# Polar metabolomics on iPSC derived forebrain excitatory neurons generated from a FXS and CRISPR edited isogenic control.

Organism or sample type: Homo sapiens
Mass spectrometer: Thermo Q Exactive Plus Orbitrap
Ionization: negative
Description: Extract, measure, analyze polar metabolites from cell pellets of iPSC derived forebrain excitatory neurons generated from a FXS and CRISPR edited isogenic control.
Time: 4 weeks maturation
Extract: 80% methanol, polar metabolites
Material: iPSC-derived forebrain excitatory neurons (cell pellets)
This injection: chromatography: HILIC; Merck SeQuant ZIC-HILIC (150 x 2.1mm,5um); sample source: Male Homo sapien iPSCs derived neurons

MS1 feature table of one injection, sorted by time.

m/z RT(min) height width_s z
169.123 2.24 6.0e4 11 -
229.181 2.24 4.1e4 7 -
223.110 2.24 2.0e5 8 -
435.251 2.24 4.9e4 10 -
99.044 2.26 1.1e5 27 -
134.894 2.26 9.5e4 20 -
227.129 2.26 9.5e4 18 -
84.019 2.26 9.4e4 7 -
409.236 2.26 9.3e4 10 -
113.060 2.26 8.5e4 13 -
154.086 2.26 8.0e4 27 -
164.057 2.26 6.4e4 6 -
317.161 2.26 6.4e4 13 -
191.107 2.26 5.6e4 6 -
222.113 2.26 3.6e4 4 -
273.098 2.26 5.7e4 10 -
554.309 2.26 3.0e4 6 -
241.108 2.28 1.3e5 20 -
213.015 2.28 7.4e4 7 -
129.018 2.28 7.1e4 16 -
847.591 2.28 6.0e4 7 -
823.590 2.28 5.7e4 13 -
331.176 2.28 3.3e4 10 -
343.132 2.29 5.7e4 9 1
234.113 2.31 1.8e5 8 -
100.998 2.31 1.3e5 17 -
165.091 2.31 1.2e5 24 -
108.032 2.31 8.8e4 23 -
141.091 2.31 7.9e4 19 -
219.088 2.31 7.5e4 9 -
178.073 2.31 7.4e4 10 -
189.089 2.31 7.1e4 9 -
176.065 2.31 6.0e4 10 -
177.055 2.31 5.3e4 9 -
244.084 2.31 7.4e4 60 -
369.312 2.31 4.4e4 9 -
211.097 2.33 8.6e4 34 -
267.100 2.33 8.2e4 139 -
123.066 2.33 8.1e4 10 -
181.051 2.33 7.8e4 6 -
131.060 2.33 6.3e4 7 -
174.041 2.33 6.1e4 9 -
188.082 2.33 6.0e4 6 -
137.054 2.33 5.2e4 9 -
107.060 2.33 4.8e4 11 -
262.095 2.33 3.6e4 7 -
243.124 2.34 6.8e4 16 -
465.145 2.34 6.0e4 10 -
259.155 2.34 4.1e4 13 -
193.050 2.35 6.4e4 6 -
115.003 2.35 5.9e4 10 -
259.119 2.35 5.6e4 19 -
168.049 2.35 4.9e4 6 -
166.017 2.35 4.5e4 6 -
375.181 2.35 3.8e4 10 -
228.124 2.35 3.5e4 6 -
303.110 2.35 3.1e4 9 -
133.065 2.38 1.3e5 82 -
151.039 2.38 8.0e4 47 -
165.018 2.38 6.0e4 13 -
269.898 2.38 4.9e4 6 -
253.072 2.38 3.7e4 4 -
227.048 2.38 3.2e4 6 -
239.092 2.38 3.1e4 20 -
431.135 2.38 4.8e4 13 -
307.134 2.40 2.0e5 7 1
229.108 2.40 1.3e5 9 -
185.118 2.40 1.1e5 16 -
201.113 2.40 9.9e4 16 -
185.037 2.40 7.7e4 6 -
111.044 2.40 6.9e4 10 -
213.113 2.40 6.1e4 7 -
243.088 2.40 6.0e4 20 -
257.103 2.40 5.9e4 14 -
267.901 2.40 5.2e4 7 -
107.049 2.40 5.1e4 9 -
420.178 2.40 4.4e4 9 -
341.281 2.40 3.6e4 7 -
253.109 2.40 3.3e4 22 -
207.012 2.43 1.6e5 7 -
122.975 2.43 7.7e4 10 -
127.075 2.43 6.6e4 12 -
152.001 2.43 6.3e4 12 -
255.088 2.43 4.1e4 14 -
237.077 2.43 3.9e4 10 -
241.072 2.43 3.4e4 12 -
163.075 2.45 2.0e5 12 -
301.121 2.45 1.5e5 9 1
447.130 2.45 1.3e5 7 1
181.086 2.45 1.2e5 12 -
228.160 2.45 1.1e5 6 -
185.027 2.45 9.7e4 7 -
135.970 2.45 8.3e4 24 -
183.102 2.45 6.8e4 12 -
173.117 2.45 6.2e4 12 -
167.070 2.45 6.1e4 7 -
245.139 2.45 5.9e4 12 -
216.052 2.45 4.6e4 12 -
96.044 2.45 4.5e4 6 -
120.032 2.45 4.1e4 6 -
231.124 2.45 3.7e4 10 -
273.125 2.45 3.5e4 7 -
431.229 2.46 4.7e4 7 -
213.078 2.47 1.6e5 189 -
151.075 2.47 1.3e5 10 -
195.066 2.47 1.2e5 24 -
146.024 2.47 1.1e5 326 -
220.084 2.47 1.0e5 7 -
231.088 2.47 7.4e4 17 -
169.086 2.47 6.9e4 22 -
153.091 2.47 5.4e4 10 -
110.071 2.47 5.4e4 7 -
171.030 2.47 5.1e4 10 -
245.079 2.47 5.1e4 4 -
228.052 2.47 3.9e4 4 -
277.129 2.47 3.3e4 6 -
289.130 2.47 3.2e4 12 -
556.234 2.50 2.0e5 6 1
199.097 2.50 1.7e5 10 -
141.066 2.50 1.1e5 49 -
236.093 2.50 7.5e4 9 -
145.086 2.50 7.1e4 6 -
261.134 2.50 5.7e4 7 -
217.109 2.50 5.2e4 6 -
315.181 2.50 4.4e4 6 -
281.103 2.50 3.4e4 22 -
275.150 2.50 3.2e4 12 -
309.102 2.50 7.5e4 5 1
554.218 2.50 5.4e4 4 1
379.071 2.50 3.1e4 9 -
139.050 2.52 2.1e5 42 -
151.061 2.52 1.8e5 53 -
148.062 2.52 1.8e5 42 -
176.082 2.52 1.7e5 12 -
172.070 2.52 1.6e5 29 -
127.050 2.52 1.6e5 87 -
201.089 2.52 1.6e5 10 -
115.029 2.52 1.6e5 59 -
193.072 2.52 1.5e5 97 -
180.077 2.52 1.5e5 10 -
167.057 2.52 1.4e5 156 -
170.046 2.52 1.4e5 12 -
203.057 2.52 1.4e5 12 -
118.004 2.52 1.3e5 20 -
187.098 2.52 1.3e5 20 -
486.140 2.52 1.3e5 5 1
187.073 2.52 1.2e5 50 -
119.043 2.52 1.1e5 10 -
181.051 2.52 1.1e5 7 -
219.088 2.52 1.1e5 13 -
160.070 2.52 1.1e5 7 -
149.082 2.52 1.0e5 40 -
187.081 2.52 1.0e5 58 -
207.088 2.52 9.7e4 12 -
170.071 2.52 9.2e4 19 -
214.109 2.52 9.2e4 52 -
92.013 2.52 9.0e4 10 -
134.054 2.52 8.5e4 52 -
108.044 2.52 8.2e4 12 -
197.057 2.52 7.9e4 7 -
116.034 2.52 7.8e4 50 -
176.093 2.52 7.6e4 9 -
265.121 2.52 7.4e4 6 -
186.041 2.52 7.3e4 6 -
192.089 2.52 7.1e4 7 -
215.068 2.52 7.0e4 9 -
188.082 2.52 7.0e4 9 -
141.029 2.52 6.7e4 14 -
168.077 2.52 6.7e4 7 -
107.060 2.52 6.7e4 9 -
186.066 2.52 6.4e4 9 -
242.566 2.52 6.3e4 4 -
524.208 2.52 5.9e4 6 1
233.104 2.52 5.4e4 9 -
174.086 2.52 5.1e4 7 -
256.120 2.52 4.5e4 12 -
589.234 2.53 3.9e4 7 1
230.105 2.55 2.1e5 36 -
140.045 2.55 2.1e5 10 -
199.073 2.55 2.1e5 113 -
107.037 2.55 2.1e5 10 -
143.035 2.55 2.0e5 10 -
115.050 2.55 1.8e5 16 -
79.029 2.55 1.6e5 24 -
116.902 2.55 1.6e5 10 -
242.105 2.55 1.5e5 39 -
197.083 2.55 1.4e5 131 -
157.086 2.55 1.4e5 27 -
117.045 2.55 1.4e5 130 -
199.006 2.55 1.3e5 9 -
144.019 2.55 1.3e5 38 -
217.073 2.55 1.3e5 12 -
172.051 2.55 1.2e5 58 -
222.078 2.55 1.2e5 7 -
106.036 2.55 1.1e5 35 -
266.116 2.55 1.1e5 7 -
153.041 2.55 1.1e5 16 -
95.060 2.55 1.1e5 91 -
131.060 2.55 9.7e4 13 -
231.100 2.55 9.7e4 7 -
121.903 2.55 9.6e4 10 -
164.065 2.55 9.4e4 12 -
139.061 2.55 8.9e4 17 -
137.071 2.55 8.8e4 117 -
227.068 2.55 8.6e4 7 -
199.081 2.55 8.6e4 9 -
112.050 2.55 8.2e4 45 -
241.121 2.55 8.0e4 19 -
178.073 2.55 7.7e4 40 -
296.127 2.55 7.7e4 4 -
270.111 2.55 7.5e4 4 -
226.085 2.55 7.5e4 9 -
126.030 2.55 7.0e4 22 -
259.095 2.55 7.0e4 6 -
244.120 2.55 6.9e4 10 -
238.093 2.55 5.2e4 4 -
279.100 2.55 5.0e4 4 -
285.111 2.55 4.8e4 7 -
251.068 2.55 4.6e4 4 -
229.092 2.55 4.0e4 4 -
265.084 2.55 4.0e4 10 -
294.112 2.55 6.0e4 22 -
284.122 2.57 5.5e4 9 -
247.084 2.57 3.3e4 4 -
227.165 2.57 3.2e4 4 -
163.896 2.59 1.7e5 13 -
324.798 2.59 6.1e4 6 -
299.114 2.60 7.7e4 18 -
326.796 2.62 4.4e4 7 -
400.093 2.64 8.8e4 48 1
93.044 2.64 8.2e4 32 -
130.929 2.64 5.2e4 7 -
266.080 2.64 3.8e4 4 -
104.024 2.67 2.0e5 39 -
179.057 2.67 1.7e5 65 -
137.046 2.67 1.6e5 38 -
123.044 2.67 1.4e5 39 -
160.070 2.67 1.2e5 55 -
135.038 2.67 1.1e5 90 -
76.987 2.67 1.1e5 10 -
168.041 2.67 1.0e5 33 -
151.070 2.67 8.5e4 19 -
72.992 2.67 7.9e4 26 -
93.027 2.67 7.6e4 23 -
192.077 2.67 7.3e4 51 -
205.092 2.67 7.3e4 33 -
180.041 2.67 7.3e4 33 -
153.066 2.67 7.0e4 7 -
281.116 2.67 6.8e4 65 -
96.968 2.67 6.7e4 17 -
107.060 2.67 6.1e4 26 -
90.970 2.67 6.1e4 7 -
163.070 2.67 5.8e4 26 -
71.012 2.67 5.7e4 9 -
124.039 2.67 5.7e4 22 -
169.086 2.67 5.2e4 7 -
174.086 2.67 4.9e4 25 -
211.062 2.67 4.9e4 12 -
148.070 2.69 7.6e4 42 -
822.585 2.69 6.0e4 13 -
217.109 2.69 5.6e4 26 -
124.059 2.69 5.4e4 6 -
145.059 2.69 5.2e4 25 -
744.556 2.69 4.8e4 9 -
167.045 2.69 4.3e4 7 -
257.116 2.71 1.0e5 74 -
106.043 2.71 1.0e5 16 -
189.089 2.71 9.1e4 52 -
192.088 2.71 7.5e4 23 -
160.087 2.71 6.2e4 6 -
190.081 2.71 6.0e4 12 -
245.103 2.71 6.0e4 26 -
163.112 2.71 5.6e4 6 -
280.096 2.71 5.6e4 7 -
119.048 2.71 5.5e4 6 -
221.104 2.71 5.1e4 24 -
129.045 2.71 4.7e4 7 -
273.111 2.71 4.5e4 25 -
130.050 2.71 4.2e4 9 -
224.069 2.71 3.9e4 4 -
258.111 2.71 3.4e4 4 -
420.070 2.72 1.2e5 48 -
88.039 2.74 6.3e4 43 -
135.049 2.74 4.9e4 9 -
220.101 2.74 4.1e4 10 -
104.974 2.76 1.3e5 14 -
192.066 2.76 6.8e4 33 -
336.132 2.76 3.9e4 27 -
371.060 2.77 3.5e4 17 1
107.037 2.79 1.5e5 6 -
109.051 2.79 7.2e4 10 -
131.070 2.79 5.9e4 26 -
848.601 2.79 5.0e4 6 -
276.101 2.79 4.8e4 43 -
106.971 2.79 4.5e4 6 -
166.050 2.79 3.8e4 6 -
72.008 2.81 7.2e4 23 -
215.057 2.81 6.9e4 51 -
127.075 2.81 6.8e4 25 -
217.084 2.81 6.6e4 19 -
112.003 2.81 5.4e4 6 -
90.970 2.81 5.0e4 25 -
202.109 2.81 4.9e4 10 -
372.108 2.81 3.5e4 22 -
234.063 2.81 3.0e4 4 -
286.106 2.81 3.0e4 4 -
91.021 2.83 1.5e5 49 -
73.016 2.83 8.3e4 56 -
124.014 2.83 6.4e4 14 -
99.055 2.83 4.8e4 6 -
140.071 2.83 4.4e4 9 -
107.049 2.83 4.1e4 7 -
399.127 2.86 9.9e4 20 -
106.043 2.86 9.5e4 12 -
141.020 2.86 8.0e4 20 -
71.013 2.86 6.3e4 25 -
160.087 2.86 5.8e4 19 -
192.041 2.86 5.5e4 14 -
214.092 2.86 5.3e4 7 -
171.030 2.86 5.2e4 7 -
263.105 2.86 5.2e4 45 -
280.132 2.86 5.2e4 9 -
256.095 2.86 5.1e4 4 -
233.068 2.86 3.3e4 10 -
247.095 2.86 3.2e4 4 -
297.111 2.86 3.2e4 4 -
188.082 2.88 6.8e4 26 -
120.032 2.88 5.9e4 6 -
139.061 2.88 5.9e4 25 -
168.049 2.88 5.6e4 26 -
110.071 2.88 5.0e4 23 -
184.097 2.88 4.0e4 6 -
233.940 2.88 3.1e4 10 -
179.093 2.91 4.4e4 12 -
154.086 2.93 5.9e4 26 -
176.065 2.93 5.7e4 23 -
185.046 2.96 1.6e5 165 -
115.014 2.96 1.3e5 27 -
189.041 2.96 1.2e5 133 -
218.068 2.96 1.2e5 133 -
84.027 2.96 1.1e5 78 -
146.046 2.96 1.1e5 51 -
190.062 2.96 1.0e5 103 -
215.068 2.96 9.7e4 26 -
139.006 2.96 7.6e4 19 -
119.048 2.96 7.3e4 12 -
76.987 2.96 7.3e4 14 -
206.068 2.96 7.1e4 25 -
115.003 2.96 7.0e4 42 -
96.044 2.96 6.4e4 14 -
139.014 2.96 6.4e4 40 -
186.067 2.96 6.3e4 17 -
129.045 2.96 6.3e4 23 -
186.041 2.96 6.0e4 25 -
168.077 2.96 5.3e4 10 -
182.056 2.96 4.9e4 7 -
109.051 2.96 4.8e4 6 -
153.066 2.96 4.7e4 10 -
123.038 2.96 4.7e4 10 -
136.998 2.96 4.6e4 9 -
147.075 2.96 4.6e4 7 -
232.120 2.96 3.8e4 4 -
235.083 2.96 3.5e4 4 -
131.060 2.98 8.8e4 96 -
149.071 2.98 7.7e4 42 -
137.939 2.98 5.2e4 30 -
83.032 2.98 5.0e4 16 -
85.039 2.98 4.9e4 7 -
141.091 2.98 4.7e4 10 -
219.052 2.98 4.1e4 6 -
312.122 2.98 3.4e4 4 -
260.079 2.98 3.3e4 4 -
163.112 3.03 7.5e4 26 -
220.084 3.05 7.6e4 16 -
119.048 3.05 6.9e4 9 -
185.154 3.05 4.4e4 6 -
242.116 3.05 3.3e4 4 -
223.103 3.05 3.2e4 9 -
261.111 3.05 3.0e4 4 -
194.104 3.08 2.0e5 17 -
101.060 3.08 1.8e5 429 -
97.065 3.08 1.1e5 26 -
190.054 3.08 9.7e4 30 -
209.045 3.08 6.2e4 13 -
192.990 3.08 4.1e4 13 -
255.088 3.08 3.4e4 28 -
214.092 3.10 5.3e4 13 -
198.042 3.10 5.1e4 6 -
106.043 3.12 1.1e5 17 -
106.043 3.12 9.3e4 10 -
106.048 3.12 9.3e4 145 -
151.070 3.12 5.8e4 19 -
165.018 3.12 5.7e4 16 -
217.084 3.12 5.7e4 9 -
125.071 3.12 5.6e4 19 -
72.992 3.12 5.6e4 10 -
133.991 3.12 5.4e4 16 -
166.017 3.12 4.5e4 17 -
94.037 3.12 4.3e4 7 -
85.998 3.12 4.1e4 7 -
